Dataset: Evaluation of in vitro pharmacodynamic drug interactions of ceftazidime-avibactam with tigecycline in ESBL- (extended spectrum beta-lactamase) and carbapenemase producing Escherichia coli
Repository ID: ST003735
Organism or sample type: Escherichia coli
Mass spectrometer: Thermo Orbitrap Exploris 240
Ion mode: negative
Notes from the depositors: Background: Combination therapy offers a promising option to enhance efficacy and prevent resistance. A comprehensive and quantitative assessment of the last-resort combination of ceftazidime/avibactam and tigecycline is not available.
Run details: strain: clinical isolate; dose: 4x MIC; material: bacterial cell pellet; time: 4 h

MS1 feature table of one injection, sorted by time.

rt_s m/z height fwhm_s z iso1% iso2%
471 102.0198 1.7e5 15 - - -
471 129.0325 1.0e5 13 - - -
471 105.0195 2.4e5 11 - - -
472 112.9858 3.6e5 18 - - -
472 144.0304 9.4e4 13 - - -
472 147.0679 9.1e4 7 - - -
472 151.0264 8.5e4 19 - - -
473 99.0089 1.8e5 12 - - -
474 197.9582 1.8e5 17 - - -
474 112.9994 1.0e5 20 - - -
474 60.0173 7.2e5 4 - - -
474 88.0041 2.5e5 18 - - -
474 129.0195 1.1e5 16 - - -
475 155.9114 1.1e6 4 - - -
475 198.9545 6.7e5 16 - - -
476 60.0173 8.4e5 2 - - -
476 182.9303 7.2e5 3 - - -
477 286.1887 1.4e5 8 1 12 -
477 164.8398 1.2e6 5 - - -
477 330.9193 6.6e5 7 1 27 48
477 258.9212 4.0e5 7 - - -
477 276.9318 3.4e5 7 - - -
477 252.9418 2.6e5 10 - - -
477 232.9249 2.6e5 8 - - -
477 329.9230 1.7e5 6 - - -
477 173.8314 1.6e5 5 - - -
477 257.9250 1.0e5 7 - - -
477 146.0461 9.5e4 11 - - -
477 254.9388 9.3e4 12 - - -
478 92.9281 1.1e6 9 - - -
478 312.9087 4.4e5 7 1 27 47
478 159.8454 2.4e5 7 - - -
478 250.9818 1.9e5 6 - - -
478 220.9712 1.5e5 7 - - -
478 142.0512 1.4e5 23 - - -
478 300.9683 1.2e5 6 - - -
478 90.0189 1.2e5 32 - - -
478 336.8990 1.1e5 7 1 27 -
479 208.9348 1.2e6 6 - - -
479 174.8290 7.8e5 6 - - -
479 108.9021 7.1e5 3 - - -
479 164.8370 6.6e5 3 - - -
479 210.9318 5.0e5 6 - - -
479 286.9122 2.7e5 6 - - -
479 276.9781 2.7e5 6 - - -
479 147.0680 1.5e5 12 - - -
479 288.9092 1.2e5 6 - - -
479 209.9492 2.0e6 2 - - -
479 164.8398 1.4e6 2 - - -
479 166.8368 3.5e5 5 - - -
479 311.9123 1.2e5 7 - - -
479 185.0570 1.1e5 6 - - -
479 278.9751 1.1e5 6 - - -
479 119.9472 9.8e4 5 - - -
480 163.8406 2.2e6 7 - - -
480 162.8426 1.6e6 6 - - -
480 134.8949 1.1e6 7 - - -
480 159.9057 9.8e5 4 1 8 10
480 167.8347 7.2e5 6 - - -
480 166.8352 5.0e5 6 - - -
480 136.8919 3.5e5 6 - - -
480 161.8426 2.9e5 7 - - -
480 192.9588 2.8e5 6 - - -
480 194.9061 2.8e5 4 - - -
480 179.9558 2.2e5 4 - - -
480 201.8023 2.0e5 4 - - -
480 136.8634 1.8e5 5 - - -
480 135.8950 1.2e5 6 - - -
480 173.0044 1.2e5 8 - - -
480 316.7232 1.1e5 3 - - -
480 193.8158 1.0e5 3 - - -
480 157.0872 1.0e5 47 - - -
481 257.8194 2.1e6 2 - - -
481 255.8223 2.1e6 2 - - -
481 197.8082 1.8e6 5 1 3 46
481 195.8111 1.4e6 5 1 3 -
481 211.9468 8.7e5 2 - - -
481 210.9500 8.5e5 2 1 14 -
481 259.8164 6.5e5 2 - - -
481 132.8681 6.1e5 9 - - -
481 170.0921 5.1e5 42 - - -
481 186.9249 3.8e5 3 - - -
481 134.8650 3.4e5 9 - - -
481 153.8689 2.7e5 5 - - -
481 219.8456 2.4e5 2 - - -
481 261.8926 2.1e5 2 - - -
481 155.8659 1.9e5 5 - - -
481 334.6944 1.8e5 3 - - -
481 129.0559 1.7e5 17 - - -
481 297.2438 1.7e5 50 - - -
481 263.8896 1.5e5 2 - - -
481 206.9747 1.5e5 3 - - -
481 221.8426 1.5e5 3 - - -
481 174.8397 1.3e5 4 - - -
481 115.0403 1.3e5 36 - - -
481 167.8369 1.2e5 3 - - -
481 258.8192 1.2e5 2 - - -
481 253.8270 1.1e5 2 - - -
481 164.0719 1.0e5 19 - - -
481 189.8616 8.9e4 2 - - -
481 108.9021 1.6e6 4 - - -
481 110.8992 9.1e5 6 - - -
481 83.0252 8.1e5 7 - - -
481 75.0088 6.4e5 12 1 3 -
481 174.8274 5.7e5 6 1 17 78
481 87.0089 3.2e5 39 - - -
481 176.9813 2.4e5 10 1 14 42
481 332.6973 2.2e5 3 - - -
481 112.8962 1.5e5 4 - - -
481 98.0249 1.5e5 53 - - -
481 297.8693 1.4e5 2 - - -
481 258.7643 1.3e5 3 - - -
481 330.7000 1.1e5 3 - - -
481 105.9896 1.1e5 4 - - -
481 406.6302 1.0e5 3 - - -
481 256.7672 9.8e4 3 - - -
481 187.8612 9.6e4 2 - - -
481 123.9022 9.1e4 5 - - -
481 135.9211 9.0e4 6 - - -
482 121.0887 2.4e5 51 - - -
482 101.0246 1.7e5 49 - - -
482 94.9655 1.2e5 4 - - -
482 118.9697 1.1e5 12 - - -
482 89.0245 1.7e6 14 - - -
482 119.0172 3.7e5 4 - - -
482 137.1047 3.1e5 33 - - -
482 179.0384 2.4e5 3 - - -
482 352.2136 2.1e5 2 - - -
482 102.0562 2.0e5 6 - - -
482 221.1549 1.1e5 4 - - -
482 253.1309 1.0e5 3 - - -
482 231.0357 9.8e4 2 - - -
482 196.9945 9.6e4 4 - - -
482 380.7866 9.6e4 3 - - -
483 283.2645 1.9e5 51 - - -
483 180.0880 1.6e5 8 - - -
483 171.1030 1.0e5 50 - - -
484 402.8337 1.9e5 6 - - -
484 306.8536 1.8e5 4 - - -
484 404.8312 1.7e5 7 - - -
484 240.9699 1.2e5 39 - - -
484 600.7846 1.0e5 6 - - -
484 410.9041 9.8e4 9 - - -
484 232.9209 9.4e4 8 - - -
484 61.0182 1.8e6 5 - - -
484 128.0356 6.3e5 4 - - -
484 281.2489 3.8e5 52 1 24 -
484 269.2125 2.8e5 52 - - -
484 114.0562 2.7e5 49 - - -
484 230.9236 2.5e5 6 - - -
484 304.8564 2.1e5 5 - - -
484 116.0719 1.4e5 49 - - -
484 502.8080 1.3e5 7 - - -
484 598.7873 1.2e5 6 - - -
484 136.9418 1.1e5 8 - - -
485 328.9009 1.3e6 6 - - -
485 524.8549 6.6e5 6 1 11 63
485 330.8985 6.4e5 6 1 8 17
485 299.0027 2.7e5 12 - - -
485 253.2176 2.3e5 49 - - -
485 118.9310 1.9e5 8 - - -
485 159.9655 1.9e5 12 - - -
485 500.8106 1.7e5 7 - - -
485 412.8626 1.4e5 7 - - -
485 412.9579 1.3e5 11 - - -
485 314.8853 1.0e5 7 - - -
485 528.8502 1.0e5 6 - - -
485 510.8393 9.6e4 7 - - -
486 426.8782 9.9e5 6 1 10 64
486 396.9803 1.8e5 9 - - -
486 430.8736 1.7e5 6 - - -
486 119.0730 1.7e5 50 - - -
486 720.8085 1.5e5 6 1 15 108
486 356.9419 1.2e5 6 - - -
486 454.9182 1.2e5 6 - - -
486 61.0182 1.9e6 4 - - -
486 548.8994 1.7e6 5 1 13 36
486 338.9298 7.8e5 6 1 10 22
486 436.9070 7.1e5 6 1 10 27
486 646.8761 6.5e5 5 1 18 50
486 622.8316 3.4e5 6 1 14 72
486 534.8838 3.0e5 6 1 13 37
486 744.8530 2.6e5 4 1 23 51
486 240.9526 2.4e5 7 - - -
486 632.8604 1.8e5 6 - - -
486 154.0579 1.8e5 29 - - -
486 494.9571 1.2e5 9 1 36 47
486 818.7853 9.1e4 6 - - -
487 336.9715 4.8e5 9 1 12 16
487 532.9254 2.3e5 7 1 15 30
487 630.9022 1.3e5 6 - - -
487 510.9346 9.6e4 8 - - -
487 434.9487 4.6e5 8 1 14 21
487 128.0356 3.8e5 6 - - -
487 156.9954 3.7e5 6 - - -
487 314.9805 1.6e5 12 - - -
487 420.9333 9.1e4 9 - - -
487 391.1537 8.8e4 11 - - -
488 238.9942 2.7e5 9 - - -
488 156.9642 2.6e5 3 - - -
